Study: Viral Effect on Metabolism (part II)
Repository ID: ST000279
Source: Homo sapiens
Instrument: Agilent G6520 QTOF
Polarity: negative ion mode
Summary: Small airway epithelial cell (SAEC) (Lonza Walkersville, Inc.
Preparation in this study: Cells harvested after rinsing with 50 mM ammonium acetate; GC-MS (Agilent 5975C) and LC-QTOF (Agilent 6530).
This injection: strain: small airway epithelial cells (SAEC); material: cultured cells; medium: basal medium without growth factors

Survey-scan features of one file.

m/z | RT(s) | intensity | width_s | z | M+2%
173.957 | 137 | 1.7e3 | 8 | - | -
155.946 | 137 | 1.3e3 | 9 | - | -
499.146 | 137 | 1.2e3 | 9 | - | -
223.029 | 137 | 1.1e3 | 5 | - | -
156.947 | 137 | 1.1e3 | 7 | - | -
311.168 | 138 | 3.6e3 | 16 | 1 | -
956.974 | 138 | 2.1e3 | 14 | - | -
253.020 | 138 | 2.1e3 | 12 | - | -
736.529 | 138 | 1.5e3 | 9 | - | -
383.070 | 138 | 1.4e3 | 9 | - | -
347.011 | 138 | 1.2e3 | 30 | - | -
359.123 | 138 | 1.1e3 | 4 | - | -
136.936 | 139 | 3.1e3 | 10 | - | -
293.178 | 139 | 2.8e3 | 11 | - | -
129.091 | 139 | 1.9e3 | 36 | - | -
461.039 | 139 | 1.8e3 | 8 | - | -
174.956 | 139 | 1.7e3 | 8 | - | -
207.014 | 139 | 1.4e3 | 7 | - | -
148.995 | 139 | 1.3e3 | 9 | - | -
727.992 | 139 | 1.3e3 | 15 | - | -
261.060 | 139 | 1.3e3 | 11 | - | -
254.220 | 139 | 1.2e3 | 27 | - | -
285.268 | 139 | 1.1e3 | 20 | - | -
216.036 | 140 | 2.5e3 | 10 | - | -
165.031 | 140 | 1.8e3 | 8 | - | -
297.153 | 140 | 1.7e3 | 13 | - | -
291.100 | 140 | 1.5e3 | 7 | - | -
148.992 | 140 | 1.2e3 | 13 | - | -
337.235 | 141 | 2.1e3 | 53 | - | -
269.248 | 141 | 2.1e3 | 21 | - | -
388.152 | 141 | 1.4e3 | 8 | - | -
866.008 | 141 | 1.3e3 | 14 | - | -
257.238 | 141 | 1.2e3 | 28 | - | -
691.976 | 141 | 1.2e3 | 28 | - | -
994.031 | 141 | 1.1e3 | 15 | - | -
138.022 | 141 | 1.1e3 | 20 | - | -
957.969 | 142 | 3.8e3 | 14 | 1 | -
882.997 | 142 | 3.2e3 | 13 | - | -
867.002 | 142 | 3.2e3 | 14 | 1 | -
715.973 | 142 | 2.7e3 | 11 | - | -
137.027 | 142 | 2.6e3 | 12 | - | -
339.200 | 142 | 2.0e3 | 10 | - | -
856.601 | 142 | 1.8e3 | 13 | - | -
183.007 | 142 | 1.6e3 | 5 | - | -
112.987 | 142 | 1.4e3 | 15 | - | -
130.992 | 142 | 1.4e3 | 16 | - | -
783.001 | 142 | 1.3e3 | 11 | - | -
267.232 | 142 | 1.1e3 | 14 | - | -
758.569 | 143 | 3.8e3 | 5 | - | -
832.603 | 143 | 3.7e3 | 6 | - | -
849.605 | 143 | 2.4e3 | 4 | - | -
731.541 | 143 | 2.1e3 | 8 | - | -
657.483 | 143 | 2.1e3 | 6 | - | -
784.579 | 143 | 2.1e3 | 5 | - | -
757.554 | 143 | 1.7e3 | 6 | - | -
732.524 | 143 | 1.6e3 | 7 | - | -
685.515 | 143 | 1.6e3 | 5 | - | -
797.551 | 143 | 1.5e3 | 7 | - | -
840.577 | 143 | 1.4e3 | 6 | - | -
659.496 | 143 | 1.4e3 | 11 | - | -
860.610 | 143 | 1.4e3 | 6 | - | -
211.134 | 143 | 1.3e3 | 8 | - | -
880.574 | 143 | 1.2e3 | 12 | - | -
674.483 | 143 | 1.2e3 | 4 | - | -
643.451 | 143 | 1.2e3 | 15 | - | -
840.007 | 143 | 1.1e3 | 10 | - | -
614.454 | 143 | 1.1e3 | 12 | - | -
1031.979 | 143 | 1.1e3 | 17 | 1 | -
814.561 | 144 | 3.0e3 | 4 | 1 | -
734.533 | 144 | 2.6e3 | 7 | - | -
782.577 | 144 | 2.3e3 | 6 | - | -
739.526 | 144 | 2.2e3 | 13 | - | -
808.621 | 144 | 2.2e3 | 6 | - | -
618.480 | 144 | 2.2e3 | 12 | 1 | -
834.608 | 144 | 2.2e3 | 7 | - | -
642.483 | 144 | 1.1e3 | 12 | - | -
812.544 | 144 | 1.1e3 | 10 | - | -
871.684 | 145 | 3.7e3 | 3 | - | -
774.551 | 145 | 3.5e3 | 7 | 1 | -
236.178 | 145 | 3.4e3 | 6 | - | -
733.545 | 145 | 3.2e3 | 4 | - | -
580.359 | 145 | 2.7e3 | 4 | - | -
760.561 | 145 | 2.6e3 | 6 | - | -
278.176 | 145 | 2.4e3 | 5 | - | -
496.340 | 145 | 2.2e3 | 4 | - | -
556.326 | 145 | 2.0e3 | 5 | - | -
540.363 | 145 | 1.8e3 | 4 | - | -
687.536 | 145 | 1.7e3 | 8 | - | -
869.672 | 145 | 1.4e3 | 4 | - | -
267.090 | 145 | 1.2e3 | 6 | - | -
212.074 | 145 | 1.1e3 | 19 | - | -
180.062 | 145 | 1.1e3 | 7 | - | -
582.361 | 146 | 2.0e3 | 6 | - | -
433.293 | 146 | 1.9e3 | 15 | - | -
581.370 | 146 | 1.8e3 | 10 | - | -
552.330 | 146 | 1.4e3 | 4 | - | -
773.577 | 146 | 1.4e3 | 11 | - | -
844.945 | 147 | 2.9e3 | 8 | - | -
894.942 | 147 | 2.8e3 | 6 | - | -
296.081 | 147 | 2.0e3 | 9 | - | -
1091.648 | 148 | 1.1e3 | 9 | - | -
1066.643 | 149 | 3.6e3 | 18 | 1 | -
746.520 | 149 | 3.1e3 | 7 | - | -
356.102 | 149 | 2.6e3 | 9 | - | -
1092.658 | 149 | 2.2e3 | 8 | 1 | -
744.171 | 149 | 1.2e3 | 34 | 1 | -
720.497 | 150 | 2.7e3 | 9 | 1 | -
1082.638 | 150 | 1.5e3 | 18 | 1 | -
417.031 | 150 | 1.1e3 | 20 | - | -
1064.627 | 151 | 2.2e3 | 16 | 1 | -
403.134 | 151 | 1.9e3 | 70 | - | -
381.069 | 151 | 1.3e3 | 8 | - | -
287.101 | 151 | 1.3e3 | 16 | - | -
176.984 | 151 | 1.3e3 | 65 | - | -
736.504 | 151 | 1.1e3 | 6 | - | -
722.183 | 152 | 1.6e3 | 62 | 1 | -
757.157 | 152 | 1.1e3 | 57 | - | -
269.246 | 153 | 1.3e3 | 18 | - | -
745.554 | 154 | 3.6e3 | 18 | - | -
670.480 | 154 | 3.2e3 | 10 | 1 | -
247.056 | 154 | 2.0e3 | 4 | - | -
1028.594 | 154 | 1.7e3 | 11 | 1 | -
1038.613 | 154 | 1.4e3 | 15 | 1 | -
262.074 | 154 | 1.2e3 | 30 | - | -
660.460 | 155 | 3.1e3 | 9 | 1 | -
644.463 | 155 | 2.8e3 | 8 | 1 | -
703.540 | 155 | 2.2e3 | 14 | - | -
183.017 | 155 | 1.1e3 | 32 | - | -
662.469 | 155 | 1.1e3 | 8 | - | -
161.046 | 156 | 2.8e3 | 13 | - | -
732.515 | 156 | 1.1e3 | 10 | - | -
743.168 | 157 | 3.0e3 | 63 | - | -
1030.607 | 157 | 2.3e3 | 12 | 1 | -
844.945 | 158 | 2.9e3 | 16 | 1 | -
1094.674 | 158 | 2.4e3 | 19 | 1 | -
477.323 | 158 | 1.3e3 | 7 | - | -
1069.305 | 158 | 1.3e3 | 34 | 1 | -
424.115 | 158 | 1.2e3 | 16 | - | -
1070.673 | 159 | 2.5e3 | 13 | 1 | -
430.974 | 159 | 2.5e3 | 30 | - | -
483.131 | 159 | 1.7e3 | 60 | - | -
727.187 | 160 | 3.7e3 | 61 | 1 | -
544.965 | 160 | 2.8e3 | 30 | - | -
387.113 | 160 | 1.2e3 | 52 | - | -
744.952 | 161 | 3.6e3 | 11 | 1 | -
543.153 | 161 | 2.7e3 | 67 | 1 | -
353.050 | 161 | 2.7e3 | 7 | - | -
369.110 | 162 | 1.9e3 | 9 | - | -
480.969 | 162 | 1.9e3 | 35 | - | -
439.081 | 162 | 1.7e3 | 49 | - | -
149.046 | 162 | 1.1e3 | 36 | - | -
401.056 | 163 | 3.5e3 | 31 | - | -
381.083 | 163 | 1.9e3 | 9 | - | -
528.161 | 163 | 1.8e3 | 25 | - | -
197.061 | 163 | 1.5e3 | 6 | - | -
547.166 | 163 | 1.3e3 | 19 | - | -
125.019 | 163 | 1.2e3 | 10 | - | -
694.956 | 164 | 3.2e3 | 11 | 1 | -
398.118 | 164 | 1.7e3 | 12 | - | -
461.046 | 164 | 1.3e3 | 54 | - | -
257.046 | 164 | 1.1e3 | 13 | - | -
644.959 | 165 | 3.2e3 | 19 | - | -
530.289 | 165 | 2.0e3 | 5 | 1 | -
564.397 | 165 | 1.7e3 | 9 | - | -
269.248 | 165 | 1.5e3 | 23 | - | -
659.506 | 165 | 1.4e3 | 9 | - | -
400.106 | 165 | 1.2e3 | 16 | - | -
848.405 | 166 | 1.5e3 | 8 | 1 | -
530.967 | 167 | 1.6e3 | 28 | - | -
562.382 | 167 | 1.4e3 | 9 | - | -
287.103 | 167 | 1.1e3 | 5 | - | -
594.962 | 168 | 3.0e3 | 11 | - | -
1139.648 | 168 | 1.8e3 | 9 | 1 | -
785.531 | 168 | 1.2e3 | 4 | - | -
1141.664 | 169 | 1.7e3 | 10 | 1 | 57
1113.636 | 170 | 3.7e3 | 9 | 1 | -
330.979 | 170 | 3.0e3 | 53 | - | -
759.518 | 170 | 2.2e3 | 9 | 1 | -
1137.633 | 170 | 1.5e3 | 8 | 1 | -
125.014 | 171 | 1.4e3 | 9 | - | -
1111.619 | 171 | 1.2e3 | 16 | 1 | -
741.473 | 172 | 3.8e3 | 9 | - | -
596.332 | 172 | 1.6e3 | 9 | - | -
453.285 | 172 | 1.5e3 | 13 | - | -
257.049 | 172 | 1.2e3 | 22 | - | -
409.263 | 173 | 2.2e3 | 8 | 1 | -
116.963 | 173 | 1.1e3 | 60 | - | -
365.249 | 174 | 2.6e3 | 10 | - | -
1117.662 | 174 | 2.1e3 | 17 | - | -
235.180 | 174 | 1.8e3 | 10 | - | -
530.319 | 175 | 2.5e3 | 9 | 1 | -
395.248 | 175 | 2.2e3 | 11 | - | -
1061.602 | 175 | 1.7e3 | 16 | 1 | -
601.361 | 175 | 1.7e3 | 8 | - | -
287.099 | 175 | 1.2e3 | 8 | - | -
279.232 | 175 | 1.1e3 | 24 | - | -
806.429 | 176 | 3.6e3 | 11 | - | -
286.102 | 176 | 2.7e3 | 69 | - | -
394.974 | 176 | 2.4e3 | 40 | - | -
351.222 | 176 | 2.2e3 | 10 | - | -
716.510 | 176 | 1.8e3 | 5 | - | -
335.223 | 176 | 1.5e3 | 9 | - | -
181.063 | 176 | 1.2e3 | 7 | - | -
528.302 | 176 | 1.1e3 | 9 | - | -
691.453 | 177 | 3.5e3 | 11 | 1 | -
247.049 | 177 | 3.3e3 | 22 | - | -
557.333 | 177 | 3.0e3 | 9 | 1 | -
380.975 | 177 | 2.7e3 | 35 | - | -
494.968 | 177 | 2.7e3 | 30 | - | -
693.467 | 177 | 2.5e3 | 18 | - | -
723.345 | 177 | 2.5e3 | 9 | - | -
504.303 | 177 | 1.8e3 | 11 | - | -
844.410 | 177 | 1.7e3 | 14 | 1 | -
663.326 | 177 | 1.2e3 | 5 | - | -
1118.668 | 177 | 1.2e3 | 17 | - | -
805.432 | 177 | 1.1e3 | 10 | - | -
804.415 | 178 | 2.7e3 | 12 | 1 | -
526.290 | 178 | 1.2e3 | 14 | - | -
262.073 | 178 | 1.1e3 | 18 | - | -
822.423 | 179 | 3.3e3 | 12 | 1 | -
679.321 | 179 | 2.8e3 | 8 | 1 | -
503.292 | 179 | 1.9e3 | 11 | - | -
415.040 | 179 | 1.5e3 | 38 | - | -
767.377 | 179 | 1.2e3 | 9 | - | -
192.070 | 179 | 1.1e3 | 50 | - | -
481.309 | 180 | 3.7e3 | 14 | 1 | -
842.392 | 180 | 1.7e3 | 13 | 1 | -
823.425 | 180 | 1.1e3 | 12 | - | -
367.211 | 181 | 3.3e3 | 5 | - | -
444.971 | 181 | 2.4e3 | 40 | - | -
368.976 | 181 | 1.7e3 | 11 | - | -
476.278 | 182 | 3.3e3 | 14 | 1 | -
474.263 | 182 | 2.2e3 | 13 | - | -
220.065 | 182 | 1.4e3 | 31 | - | -
138.020 | 182 | 1.1e3 | 67 | - | -
225.080 | 183 | 3.4e3 | 140 | - | -
529.301 | 183 | 3.0e3 | 12 | - | -
739.341 | 183 | 2.1e3 | 9 | 1 | -
244.986 | 183 | 1.7e3 | 40 | - | -
794.393 | 184 | 1.4e3 | 13 | 1 | -
695.317 | 185 | 3.3e3 | 10 | 1 | -
438.295 | 185 | 2.8e3 | 15 | - | -
344.980 | 185 | 2.0e3 | 48 | - | -
716.521 | 185 | 1.4e3 | 23 | - | -
641.247 | 185 | 1.2e3 | 6 | - | -
287.100 | 185 | 1.2e3 | 31 | - | -
694.472 | 186 | 1.2e3 | 20 | - | -
351.096 | 186 | 1.1e3 | 46 | - | -
279.162 | 187 | 3.3e3 | 9 | - | -
349.204 | 187 | 1.9e3 | 10 | - | -
365.101 | 187 | 1.7e3 | 56 | - | -
201.038 | 187 | 1.3e3 | 6 | - | -
125.017 | 187 | 1.2e3 | 11 | - | -
261.057 | 187 | 1.1e3 | 83 | - | -
395.387 | 188 | 1.7e3 | 11 | - | -
681.320 | 188 | 1.3e3 | 15 | - | -
149.047 | 188 | 1.2e3 | 6 | - | -
665.434 | 188 | 1.1e3 | 11 | - | -
792.378 | 189 | 2.0e3 | 13 | - | -
681.314 | 189 | 1.5e3 | 12 | - | -
181.067 | 190 | 1.4e3 | 17 | - | -
262.076 | 190 | 1.3e3 | 19 | - | -
294.984 | 191 | 1.1e3 | 49 | - | -
381.079 | 192 | 2.2e3 | 44 | - | -
393.373 | 192 | 1.9e3 | 9 | 1 | -
415.042 | 192 | 1.6e3 | 31 | - | -
201.036 | 192 | 1.3e3 | 31 | - | -
233.046 | 193 | 3.2e3 | 58 | - | -
361.007 | 193 | 1.4e3 | 37 | - | -
400.200 | 194 | 2.3e3 | 10 | - | -
257.047 | 194 | 1.4e3 | 26 | - | -
303.200 | 194 | 1.4e3 | 10 | - | -
431.081 | 194 | 1.1e3 | 13 | - | -
405.107 | 195 | 1.9e3 | 56 | - | -
460.242 | 195 | 1.3e3 | 12 | - | -
539.140 | 196 | 1.6e3 | 60 | - | -
135.971 | 196 | 1.2e3 | 57 | - | -
153.017 | 196 | 1.2e3 | 69 | - | -
342.274 | 197 | 1.6e3 | 12 | - | -
181.063 | 197 | 1.3e3 | 8 | - | -
125.015 | 197 | 1.2e3 | 13 | - | -
221.015 | 197 | 1.2e3 | 6 | - | -
353.262 | 197 | 1.1e3 | 7 | - | -
180.991 | 198 | 3.2e3 | 52 | - | -
183.014 | 198 | 2.8e3 | 18 | - | -
321.176 | 198 | 1.8e3 | 8 | - | -
165.021 | 198 | 1.5e3 | 53 | - | -
521.329 | 198 | 1.2e3 | 4 | - | -
365.264 | 199 | 1.7e3 | 22 | - | -
439.081 | 199 | 1.3e3 | 6 | - | -
339.325 | 200 | 2.4e3 | 13 | - | -
307.158 | 200 | 1.6e3 | 8 | - | -
237.112 | 200 | 1.5e3 | 4 | - | -
446.224 | 201 | 1.8e3 | 9 | - | -
327.254 | 201 | 1.5e3 | 10 | - | -
381.083 | 202 | 1.8e3 | 20 | - | -
299.148 | 202 | 1.6e3 | 13 | - | -
221.020 | 202 | 1.5e3 | 16 | - | -
494.182 | 203 | 3.3e3 | 27 | 1 | -
398.117 | 204 | 3.3e3 | 31 | - | -
337.310 | 204 | 2.9e3 | 10 | - | -
432.206 | 204 | 1.2e3 | 10 | - | -
130.993 | 205 | 3.5e3 | 57 | - | -
275.168 | 205 | 3.2e3 | 13 | - | -
356.173 | 205 | 2.6e3 | 46 | 1 | -
212.086 | 205 | 2.5e3 | 13 | - | -
639.267 | 205 | 2.5e3 | 13 | 1 | -
174.058 | 205 | 1.2e3 | 19 | - | -
413.127 | 206 | 3.6e3 | 40 | 1 | -
400.114 | 206 | 2.5e3 | 34 | - | -
639.271 | 206 | 2.3e3 | 13 | 1 | -
313.237 | 206 | 1.6e3 | 13 | - | -
275.105 | 206 | 1.6e3 | 70 | - | -
194.988 | 206 | 1.5e3 | 43 | - | -
170.079 | 206 | 1.2e3 | 23 | - | -
223.101 | 207 | 1.4e3 | 9 | - | -
277.181 | 208 | 1.6e3 | 11 | - | -
329.268 | 209 | 3.6e3 | 10 | 1 | -
365.105 | 209 | 1.3e3 | 16 | - | -
309.168 | 209 | 1.1e3 | 9 | - | -
297.277 | 210 | 1.7e3 | 13 | - | -
287.102 | 210 | 1.2e3 | 14 | - | -
262.075 | 210 | 1.1e3 | 25 | - | -
911.563 | 211 | 3.6e3 | 15 | 1 | -
909.547 | 211 | 2.9e3 | 15 | 1 | -
899.587 | 211 | 1.4e3 | 11 | 1 | 91
132.092 | 212 | 1.3e3 | 44 | - | -
309.278 | 213 | 2.3e3 | 15 | - | -
212.079 | 213 | 1.7e3 | 7 | - | -
214.049 | 213 | 1.4e3 | 15 | - | -
869.554 | 214 | 2.0e3 | 13 | - | -
354.246 | 214 | 1.9e3 | 13 | - | -
309.161 | 214 | 1.2e3 | 5 | - | -
169.065 | 214 | 1.1e3 | 6 | - | -
881.514 | 215 | 1.7e3 | 19 | - | -
171.100 | 215 | 1.3e3 | 8 | - | -
416.279 | 215 | 1.1e3 | 11 | - | -
305.247 | 216 | 2.2e3 | 14 | - | -
307.264 | 216 | 1.8e3 | 9 | - | -
95.014 | 216 | 1.8e3 | 78 | - | -
365.264 | 216 | 1.7e3 | 48 | - | -
299.257 | 217 | 1.9e3 | 14 | - | -
508.294 | 217 | 1.6e3 | 14 | - | -
282.036 | 217 | 1.1e3 | 12 | - | -
870.555 | 217 | 1.1e3 | 16 | - | -
843.537 | 218 | 3.0e3 | 15 | 1 | -
477.322 | 218 | 2.7e3 | 14 | 1 | -
495.334 | 219 | 2.9e3 | 15 | 1 | -
625.378 | 219 | 1.8e3 | 15 | 1 | -
125.018 | 219 | 1.4e3 | 28 | - | -
171.102 | 219 | 1.3e3 | 29 | - | -
295.127 | 219 | 1.3e3 | 14 | - | -
321.214 | 219 | 1.2e3 | 12 | - | -
867.003 | 220 | 1.1e3 | 147 | - | -
422.322 | 220 | 1.1e3 | 10 | - | -
85.030 | 221 | 3.7e3 | 60 | - | -
817.522 | 221 | 1.8e3 | 14 | 1 | -
403.305 | 221 | 1.8e3 | 13 | - | -
107.035 | 222 | 2.2e3 | 30 | - | -
850.568 | 222 | 1.7e3 | 11 | 1 | -
303.231 | 222 | 1.3e3 | 13 | - | -
214.052 | 222 | 1.2e3 | 8 | - | -
337.241 | 223 | 2.5e3 | 65 | 1 | -
87.009 | 223 | 1.4e3 | 34 | - | -
149.045 | 224 | 2.5e3 | 35 | - | -
855.500 | 224 | 2.0e3 | 18 | 1 | -
184.059 | 224 | 1.6e3 | 34 | - | -
327.167 | 224 | 1.1e3 | 10 | - | -
974.590 | 225 | 1.2e3 | 16 | 1 | -
131.034 | 226 | 3.4e3 | 37 | - | -
547.168 | 226 | 3.3e3 | 39 | 1 | -
829.483 | 226 | 1.8e3 | 15 | 1 | -
325.184 | 226 | 1.6e3 | 39 | - | -
791.507 | 227 | 1.5e3 | 16 | 1 | -
271.226 | 227 | 1.5e3 | 14 | - | -
903.561 | 227 | 1.4e3 | 22 | - | -
449.293 | 228 | 2.9e3 | 15 | 1 | -
267.232 | 228 | 1.8e3 | 16 | - | -
365.107 | 228 | 1.1e3 | 13 | - | -
709.220 | 229 | 1.8e3 | 25 | 1 | -
299.253 | 229 | 1.3e3 | 9 | - | -
795.533 | 230 | 2.8e3 | 16 | 1 | -
597.342 | 230 | 2.1e3 | 14 | - | -
803.471 | 230 | 1.3e3 | 12 | - | -
216.037 | 231 | 3.1e3 | 59 | - | -
467.303 | 231 | 2.9e3 | 14 | 1 | -
286.103 | 231 | 2.0e3 | 9 | - | -
287.099 | 231 | 1.2e3 | 6 | - | -
70.067 | 232 | 2.1e3 | 55 | - | -
115.073 | 232 | 1.8e3 | 13 | - | -
214.050 | 232 | 1.4e3 | 59 | - | -
535.303 | 232 | 1.2e3 | 12 | - | -
261.060 | 232 | 1.1e3 | 13 | - | -
90.028 | 232 | 1.1e3 | 31 | - | -
295.229 | 232 | 1.1e3 | 10 | - | -
283.030 | 233 | 3.8e3 | 60 | - | -
528.160 | 233 | 3.7e3 | 24 | - | -
781.482 | 233 | 2.4e3 | 17 | 1 | -
456.174 | 233 | 1.4e3 | 7 | - | -
295.225 | 233 | 1.3e3 | 26 | - | -
